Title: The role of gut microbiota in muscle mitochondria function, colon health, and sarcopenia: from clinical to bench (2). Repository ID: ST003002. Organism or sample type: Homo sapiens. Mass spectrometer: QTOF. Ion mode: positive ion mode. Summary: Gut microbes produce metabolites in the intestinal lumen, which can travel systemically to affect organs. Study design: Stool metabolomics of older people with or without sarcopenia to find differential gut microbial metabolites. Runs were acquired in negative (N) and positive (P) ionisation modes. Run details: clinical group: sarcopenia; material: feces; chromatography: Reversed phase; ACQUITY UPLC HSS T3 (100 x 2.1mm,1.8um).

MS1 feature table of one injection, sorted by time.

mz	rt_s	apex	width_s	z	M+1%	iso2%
252.160	161	8.2e2	3	-	-	-
279.134	161	3.6e2	3	-	-	-
137.060	161	5.6e2	6	-	-	-
130.065	161	3.7e2	4	-	-	-
98.962	161	3.6e2	8	-	-	-
289.126	161	3.3e2	2	-	-	-
295.164	162	8.6e2	5	-	-	-
336.191	162	5.0e2	3	-	-	-
123.081	162	3.9e2	3	-	-	-
167.106	162	3.4e2	3	-	-	-
165.091	162	2.9e2	4	-	-	-
339.191	162	2.5e2	3	-	-	-
325.175	162	7.5e2	4	-	-	-
285.144	162	5.8e2	2	-	-	-
253.105	162	5.3e2	2	-	-	-
299.123	162	3.9e2	2	-	-	-
142.976	163	1.1e3	21	-	-	-
197.127	163	1.0e3	6	-	-	-
146.117	163	8.5e2	3	-	-	-
309.180	163	5.8e2	6	-	-	-
86.061	163	4.4e2	5	-	-	-
460.276	163	4.1e2	2	-	-	-
145.134	163	1.7e3	3	-	-	-
359.228	163	1.0e3	3	-	-	-
159.150	163	7.5e2	2	-	-	-
312.217	163	5.9e2	3	-	-	-
128.107	163	4.8e2	2	-	-	-
328.222	163	4.8e2	15	-	-	-
91.015	163	2.4e2	4	-	-	-
317.160	164	1.6e3	3	-	-	-
318.202	164	7.8e2	3	-	-	-
299.149	164	7.1e2	3	-	-	-
331.175	164	4.1e2	4	-	-	-
338.967	164	3.7e2	5	-	-	-
347.170	165	1.2e3	5	-	-	-
349.185	165	4.8e2	5	-	-	-
114.091	165	1.9e3	3	-	-	-
152.071	165	9.8e2	6	-	-	-
349.150	165	4.7e2	4	-	-	-
188.073	165	4.4e2	2	-	-	-
95.037	165	3.4e2	4	-	-	-
382.244	165	2.7e2	3	-	-	-
140.058	166	1.2e3	5	-	-	-
348.178	166	8.1e2	5	-	-	-
110.060	166	5.1e2	6	-	-	-
346.163	166	3.5e2	3	-	-	-
301.130	166	3.0e2	3	-	-	-
125.071	166	1.8e3	7	-	-	-
108.045	166	1.7e3	6	-	-	-
311.160	166	1.5e3	3	-	-	-
207.112	166	1.3e3	4	-	-	-
297.144	166	1.3e3	4	-	-	-
259.128	166	8.1e2	3	-	-	-
210.112	166	6.9e2	3	-	-	-
123.055	166	6.7e2	5	-	-	-
272.937	166	6.3e2	7	-	-	-
407.124	166	5.1e2	2	-	-	-
120.080	166	5.0e2	15	-	-	-
125.047	166	4.2e2	3	-	-	-
505.228	166	4.1e2	2	-	-	-
377.155	166	3.7e2	2	-	-	-
293.110	166	3.7e2	2	-	-	-
238.105	166	3.5e2	2	-	-	-
109.075	166	3.3e2	3	-	-	-
219.113	166	2.9e2	3	-	-	-
80.050	167	1.8e3	6	-	-	-
180.089	167	1.6e3	5	-	-	-
235.107	167	1.5e3	3	-	-	-
361.160	167	1.5e3	3	-	-	-
256.964	167	1.5e3	36	-	-	-
361.186	167	1.4e3	4	1	34	-
240.110	167	1.2e3	3	-	-	-
359.170	167	1.2e3	3	-	-	-
507.243	167	1.1e3	3	-	-	-
289.138	167	1.1e3	3	-	-	-
138.078	167	1.1e3	3	-	-	-
165.102	167	1.1e3	3	-	-	-
305.134	167	1.1e3	3	-	-	-
208.084	167	1.0e3	3	-	-	-
109.052	167	1.0e3	4	-	-	-
163.086	167	9.5e2	4	-	-	-
195.112	167	9.2e2	5	-	-	-
379.164	167	9.2e2	4	-	-	-
221.128	167	9.1e2	3	-	-	-
150.079	167	7.9e2	3	-	-	-
315.118	167	7.4e2	3	-	-	-
239.102	167	7.3e2	5	-	-	-
241.082	167	7.0e2	4	-	-	-
211.071	167	6.9e2	4	-	-	-
191.081	167	6.9e2	5	-	-	-
194.069	167	6.3e2	3	-	-	-
273.141	167	6.3e2	3	-	-	-
329.134	167	6.3e2	3	-	-	-
221.091	167	5.6e2	3	-	-	-
251.101	167	5.6e2	2	-	-	-
94.065	167	5.5e2	3	-	-	-
315.153	167	5.2e2	3	-	-	-
195.076	167	5.1e2	3	-	-	-
196.085	167	5.0e2	2	-	-	-
222.100	167	4.9e2	2	-	-	-
405.176	167	4.9e2	2	-	-	-
409.172	167	4.8e2	2	-	-	-
135.055	167	4.8e2	3	-	-	-
360.176	167	4.7e2	3	-	-	-
263.101	167	4.6e2	3	-	-	-
321.128	167	4.5e2	3	-	-	-
92.049	167	4.4e2	3	-	-	-
371.172	167	4.1e2	2	-	-	-
380.168	167	4.0e2	3	-	-	-
236.113	167	3.5e2	2	-	-	-
252.109	167	3.3e2	2	-	-	-
177.102	167	3.2e2	3	-	-	-
178.074	167	3.0e2	2	-	-	-
273.108	167	1.8e3	3	-	-	-
219.074	167	8.5e2	3	-	-	-
205.097	167	7.4e2	3	-	-	-
206.104	167	7.0e2	3	-	-	-
249.084	167	6.1e2	2	-	-	-
285.108	167	5.9e2	4	-	-	-
153.101	167	5.7e2	2	-	-	-
373.186	167	5.1e2	2	-	-	-
108.068	167	4.4e2	2	-	-	-
299.123	167	4.3e2	2	-	-	-
286.115	167	4.2e2	3	-	-	-
393.175	167	4.0e2	3	-	-	-
121.076	167	3.7e2	2	-	-	-
221.013	167	3.5e2	2	-	-	-
226.127	168	1.2e3	4	-	-	-
226.095	168	7.5e2	3	-	-	-
407.191	168	6.9e2	3	-	-	-
95.061	168	5.2e2	5	-	-	-
172.988	168	4.4e2	8	-	-	-
174.148	168	3.8e2	3	-	-	-
214.093	168	1.0e3	6	-	-	-
156.139	168	4.0e2	2	-	-	-
173.165	168	3.7e2	3	-	-	-
307.201	168	3.3e2	3	-	-	-
389.178	168	1.5e3	3	-	-	-
217.191	168	1.2e3	4	-	-	-
367.195	168	9.0e2	3	-	-	-
345.212	168	5.5e2	4	-	-	-
384.221	168	5.0e2	2	-	-	-
255.097	168	4.2e2	5	-	-	-
201.069	169	7.3e2	3	-	-	-
216.088	169	7.3e2	4	-	-	-
335.170	169	7.1e2	5	-	-	-
332.217	169	4.3e2	10	-	-	-
319.149	169	3.1e2	3	-	-	-
293.222	169	3.0e2	2	-	-	-
255.133	169	1.8e3	7	-	-	-
242.126	169	1.3e3	2	-	-	-
136.922	169	3.7e2	13	-	-	-
211.107	170	1.9e3	4	-	-	-
196.120	170	1.6e3	3	-	-	-
625.311	170	6.6e2	4	-	-	-
114.128	170	6.2e2	3	-	-	-
310.212	170	5.9e2	5	-	-	-
194.103	170	5.2e2	6	-	-	-
237.111	170	4.5e2	12	-	-	-
146.060	170	3.5e2	3	-	-	-
256.190	170	1.6e3	6	1	23	-
450.212	170	6.9e2	5	-	-	-
229.098	170	6.6e2	2	-	-	-
246.169	170	5.1e2	4	-	-	-
132.138	170	4.7e2	2	-	-	-
218.175	170	4.1e2	2	-	-	-
171.966	170	3.6e2	12	-	-	-
341.180	170	3.5e2	2	-	-	-
358.207	171	1.5e3	3	-	-	-
295.115	171	1.2e3	3	-	-	-
302.208	171	1.0e3	4	-	-	-
408.202	171	7.9e2	3	-	-	-
209.079	171	5.6e2	5	-	-	-
267.168	171	4.7e2	9	-	-	-
247.107	171	4.7e2	5	-	-	-
324.190	171	4.2e2	3	-	-	-
647.293	171	4.1e2	2	-	-	-
363.162	171	1.9e3	3	-	-	-
360.212	171	9.2e2	4	-	-	-
262.981	171	3.4e2	21	-	-	-
256.141	172	1.7e3	3	-	-	-
257.148	172	8.2e2	2	-	-	-
288.192	172	6.7e2	5	-	-	-
354.201	172	6.6e2	4	-	-	-
383.180	172	5.8e2	2	-	-	-
221.128	172	5.7e2	2	-	-	-
87.044	172	4.8e2	29	-	-	-
310.174	172	3.6e2	4	-	-	-
293.149	172	3.6e2	5	-	-	-
126.022	172	3.4e2	5	-	-	-
276.180	172	3.0e2	3	-	-	-
221.164	172	1.3e3	4	-	-	-
241.155	172	6.9e2	4	-	-	-
291.145	172	6.3e2	4	-	-	-
456.232	172	6.0e2	3	-	-	-
160.133	172	3.2e2	3	-	-	-
74.932	172	2.9e2	3	-	-	-
308.196	173	4.8e2	4	-	-	-
53.019	173	4.6e2	30	-	-	-
534.232	173	3.8e2	2	-	-	-
